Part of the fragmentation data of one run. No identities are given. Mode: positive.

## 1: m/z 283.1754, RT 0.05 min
- ABUNDANT, >30%: 89.059 133.086
- LESS ABUNDANT, 5-30%: 107.070 147.080 173.095 177.112 187.111 265.160
- LOW ABUNDANCE, <5%: 95.085 97.064 121.065 151.096 195.122 211.111 223.077 223.112 237.129 239.147 255.101 255.138 265.086 265.125

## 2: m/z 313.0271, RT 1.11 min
- ABUNDANT, >30%: 233.069 251.080 313.026
- LESS ABUNDANT, 5-30%: 207.054
- LOW ABUNDANCE, <5%: 163.027 181.038 231.054 274.095

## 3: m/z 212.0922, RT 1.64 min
- ABUNDANT, >30%: 152.070 194.081 212.089
- LESS ABUNDANT, 5-30%: 126.091 140.070 149.059 162.054 166.086 166.122 177.054 180.064 194.115 195.064
- LOW ABUNDANCE, <5%: 126.055 138.091 152.106 180.113 194.049

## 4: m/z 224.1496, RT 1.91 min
- ABUNDANT, >30%: 165.054 206.080 206.117
- LESS ABUNDANT, 5-30%: 150.090 164.070 164.106 178.049 178.085 178.122 188.106 192.065 192.098 196.060 196.094 196.108 206.043 206.102 206.153
- LOW ABUNDANCE, <5%: 136.075 180.101 182.080 207.112

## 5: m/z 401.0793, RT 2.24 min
- ABUNDANT, >30%: 321.121 401.078
- LESS ABUNDANT, 5-30%: 277.095 322.125
- LOW ABUNDANCE, <5%: 233.069

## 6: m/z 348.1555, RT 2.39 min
- ABUNDANT, >30%: 84.080 302.149 348.152
- LESS ABUNDANT, 5-30%: 284.139
- LOW ABUNDANCE, <5%: 96.080

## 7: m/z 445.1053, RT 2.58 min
- ABUNDANT, >30%: 365.147 445.104
- LESS ABUNDANT, 5-30%: 366.151
- LOW ABUNDANCE, <5%: 277.095 321.121

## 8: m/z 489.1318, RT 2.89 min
- ABUNDANT, >30%: 409.174 489.130
- LESS ABUNDANT, 5-30%: 410.177
- LOW ABUNDANCE, <5%: 233.069 277.095 321.121 365.147

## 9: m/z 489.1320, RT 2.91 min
- ABUNDANT, >30%: 409.173 489.130
- LOW ABUNDANCE, <5%: 150.127 233.069 277.095 303.111 321.122 346.133 365.147 410.177

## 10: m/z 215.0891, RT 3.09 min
- ABUNDANT, >30%: 215.089
- LOW ABUNDANCE, <5%: 169.075

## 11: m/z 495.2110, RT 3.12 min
- ABUNDANT, >30%: 70.065 72.899 74.026 75.995 89.059 116.070 119.882 120.081 133.085 144.065 149.188 161.843 178.942 195.076 289.113 349.180 437.242 439.767 477.177 477.236
- LESS ABUNDANT, 5-30%: 91.892 195.864

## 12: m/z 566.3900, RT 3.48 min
- ABUNDANT, >30%: 152.143
- LESS ABUNDANT, 5-30%: 135.116 153.146
- LOW ABUNDANCE, <5%: 136.120

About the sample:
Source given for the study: environmental samples
Mass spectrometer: LTQ Orbitrap Elite
This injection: method: LC-MS/MS positive mode, LTQ Orbitrap Elite; extract: PPL solid-phase extraction; material: seawater or river water; latitude and longitude as deposited: 32.55 N, 117.08 W; setting: river water (Tijuana River); site: Tijuana River
Dataset: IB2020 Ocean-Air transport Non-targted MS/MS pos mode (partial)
